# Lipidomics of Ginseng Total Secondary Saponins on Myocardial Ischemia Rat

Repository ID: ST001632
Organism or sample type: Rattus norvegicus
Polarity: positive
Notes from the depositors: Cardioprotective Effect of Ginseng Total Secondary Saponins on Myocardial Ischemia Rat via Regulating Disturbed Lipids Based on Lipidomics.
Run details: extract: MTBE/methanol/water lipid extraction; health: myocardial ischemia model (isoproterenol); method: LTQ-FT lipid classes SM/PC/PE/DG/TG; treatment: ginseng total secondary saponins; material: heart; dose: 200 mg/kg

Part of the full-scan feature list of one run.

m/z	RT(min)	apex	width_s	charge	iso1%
679.511	3.28	3.2e4	5	1	32
701.493	3.28	2.2e4	5	1	33
696.537	3.28	8.4e3	5	1	39
792.595	3.37	1.6e4	6	1	35
814.577	3.39	3.0e4	6	1	46
409.351	3.64	3.2e4	5	-	-
415.169	3.91	8.0e3	3	-	-
435.167	4.60	1.8e4	5	-	-
590.237	5.55	3.4e4	5	1	32
543.261	5.91	3.9e4	7	1	26
783.426	5.91	8.5e3	5	-	-
594.160	6.37	4.7e4	5	1	38
663.290	6.62	1.1e4	11	1	27
468.308	6.73	7.6e3	4	-	-
603.269	6.76	5.0e4	23	1	29
620.295	6.76	2.4e4	25	-	-
625.251	6.80	1.9e4	25	1	26
542.324	6.89	3.4e4	5	1	24
468.309	6.94	2.1e4	5	-	-
701.493	6.94	2.0e4	29	1	43
815.581	6.94	1.1e4	31	1	24
500.277	6.96	5.8e4	5	1	25
522.259	6.96	1.2e4	5	-	-
518.324	6.96	1.1e4	7	-	-
614.329	6.99	4.4e4	6	1	32
597.303	6.99	1.7e4	6	1	31
619.285	6.99	1.7e4	6	-	-
662.329	6.99	1.0e4	6	-	-
638.329	7.04	1.9e5	7	1	29
643.284	7.04	5.1e4	7	1	34
621.303	7.04	4.9e4	7	1	28
665.266	7.04	1.3e4	7	-	-
603.293	7.04	1.1e4	7	-	-
494.324	7.05	4.6e4	6	1	24
570.282	7.09	5.2e4	5	1	26
679.511	7.09	1.7e4	30	1	36
792.595	7.09	1.2e4	18	-	-
814.577	7.10	2.7e4	53	-	-
522.283	7.10	2.0e4	4	-	-
454.353	7.10	1.3e4	4	-	-
546.282	7.15	3.9e4	6	1	29
614.330	7.17	2.7e4	6	1	35
597.303	7.17	1.1e4	5	-	-
568.264	7.17	8.3e3	7	-	-
619.285	7.18	1.1e4	5	-	-
638.329	7.22	8.0e4	7	1	32
643.285	7.22	2.8e4	7	-	-
621.303	7.22	2.2e4	6	-	-
603.293	7.22	1.2e4	6	-	-
494.324	7.25	3.9e4	8	1	25
482.324	7.25	7.7e3	6	-	-
516.306	7.27	7.5e3	5	-	-
478.353	7.28	8.8e3	6	-	-
509.287	7.30	1.2e4	5	-	-
531.269	7.30	9.5e3	4	-	-
574.313	7.30	8.9e3	5	-	-
526.314	7.32	2.5e4	6	1	31
478.322	7.32	8.3e3	8	-	-
590.321	7.38	1.1e5	5	1	23
568.339	7.40	1.4e6	6	1	30
520.340	7.41	2.0e6	5	1	29
542.322	7.41	1.5e5	5	-	-
1039.674	7.41	1.1e5	4	-	-
566.322	7.43	1.0e5	5	-	-
520.314	7.44	2.5e4	5	-	-
544.339	7.46	2.9e6	8	1	33
1087.672	7.46	1.5e5	5	1	62
1064.676	7.46	6.7e4	5	-	-
1069.625	7.47	2.4e5	6	1	68
1051.578	7.50	2.5e5	4	1	51
526.293	7.52	1.6e6	4	1	29
478.293	7.52	1.8e5	3	-	-
545.328	7.52	2.2e4	6	-	-
1027.578	7.53	3.2e5	8	1	56
502.293	7.56	2.4e6	6	1	23
1003.578	7.56	1.0e6	5	1	56
568.340	7.56	4.5e5	6	-	-
1045.625	7.59	1.5e5	10	1	59
1021.626	7.59	1.2e5	6	1	62
520.340	7.61	1.1e6	5	1	24
1063.673	7.62	3.1e4	5	-	-
1052.582	7.64	5.9e4	5	-	-
548.275	7.64	3.4e4	5	-	-
544.355	7.65	1.4e4	5	-	-
570.355	7.67	2.6e5	5	1	23
478.293	7.67	8.6e4	7	-	-
546.346	7.67	5.1e4	4	-	-
502.315	7.67	3.7e4	9	-	-
1003.578	7.71	3.7e5	5	1	52
979.578	7.71	8.2e4	7	1	54
502.293	7.73	1.2e6	7	1	25
524.275	7.73	7.1e4	7	-	-
1029.594	7.74	9.2e4	5	1	51
514.293	7.74	4.3e4	4	-	-
528.308	7.76	3.9e5	5	1	31
997.624	7.76	4.1e4	5	-	-
974.551	7.76	3.1e4	5	-	-
496.327	7.77	2.2e4	4	-	-
968.599	7.79	3.8e4	5	-	-
466.293	7.79	2.2e4	5	-	-
